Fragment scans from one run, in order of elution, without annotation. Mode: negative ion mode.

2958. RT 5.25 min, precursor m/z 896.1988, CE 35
100.9638(54)
103.8644(56)
107.1394(54)
111.0554(55)
111.8747(68)
114.9529(55)
125.0044(56)
147.1792(70)
154.9879(82)
168.8031(73)
246.1390(76)
253.0161(87)
267.8222(81)
312.3737(67)
325.0021(98)
392.3898(99)
423.7050(100)
445.7247(94)
600.7629(97)

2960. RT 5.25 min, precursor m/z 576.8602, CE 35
81.9928(24)
151.0348(26)
158.8610(31)
160.1693(24)
174.9550(65)
202.0011(35)
261.3209(27)
304.9128(100)
372.8980(24)
514.2277(27)

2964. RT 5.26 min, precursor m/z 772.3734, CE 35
91.0297(14)
94.0760(13)
100.9330(64)
113.0027(15)
115.9199(27)
121.0475(18)
124.0603(21)
130.8459(16)
144.9218(21)
158.9745(100)
177.9564(19)
178.1630(19)
199.0031(22)
226.0093(22)
255.3173(27)
270.8073(25)
309.1582(23)
386.9233(28)
398.0294(25)
462.2843(76)
594.3820(54)
726.4765(37)

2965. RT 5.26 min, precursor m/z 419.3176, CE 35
89.0239(100)
122.9065(26)
148.9561(42)
159.8055(27)
252.9759(27)

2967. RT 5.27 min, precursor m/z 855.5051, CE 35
92.0701(23)
110.1131(24)
112.9850(100)
124.9727(28)
125.0169(32)
160.1223(28)
262.1686(37)
438.4468(37)
656.0792(41)
768.4865(41)

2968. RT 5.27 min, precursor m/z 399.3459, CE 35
79.9245(23)
131.0679(26)
167.9071(25)
197.9433(25)
334.9806(23)
399.3467(100)

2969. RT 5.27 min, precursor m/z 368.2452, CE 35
68.8949(14)
68.9244(14)
191.9360(14)
199.0443(17)
206.0292(15)
207.1046(17)
224.0757(52)
252.3045(17)
268.0652(25)
296.0971(47)
301.0351(18)
324.0915(100)
354.3177(17)

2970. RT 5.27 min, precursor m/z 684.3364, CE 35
102.9474(29)
107.9984(28)
112.9845(100)
187.8099(35)
247.1333(29)
292.3160(32)
305.2551(35)
305.7774(35)
323.0535(27)
506.3184(40)
638.4182(41)

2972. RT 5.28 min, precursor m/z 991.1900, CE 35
98.8916(47)
114.8926(53)
123.9907(66)
264.7675(81)
280.2988(100)
345.8288(88)
429.1666(89)
559.8727(91)
963.2178(100)

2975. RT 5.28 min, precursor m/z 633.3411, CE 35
78.1063(84)
115.0086(84)
134.1422(100)
202.9023(92)
228.0798(80)
268.0038(90)
537.9162(98)
552.7370(96)
594.2549(92)

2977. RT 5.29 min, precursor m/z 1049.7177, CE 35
125.8618(45)
150.8324(50)
194.0516(71)
236.8696(58)
529.0387(55)
548.1526(63)
729.5325(69)
776.5744(69)
792.7383(74)
891.9419(80)
914.1765(69)
959.6876(100)

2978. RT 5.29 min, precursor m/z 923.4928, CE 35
94.0379(34)
112.9850(100)
200.1962(70)
207.7705(66)
272.9420(69)
301.7495(75)
311.0691(85)
337.0361(84)
696.5987(79)

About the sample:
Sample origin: Homo sapiens
Instrument: Obitrap ID-X Tribrid
Time: 790 days post-mortem
Clinical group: deceased body donor
Decomposition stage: Skeletonised
Material: tibial bone
Method: HILIC, negative ESI, metabolomics
Study: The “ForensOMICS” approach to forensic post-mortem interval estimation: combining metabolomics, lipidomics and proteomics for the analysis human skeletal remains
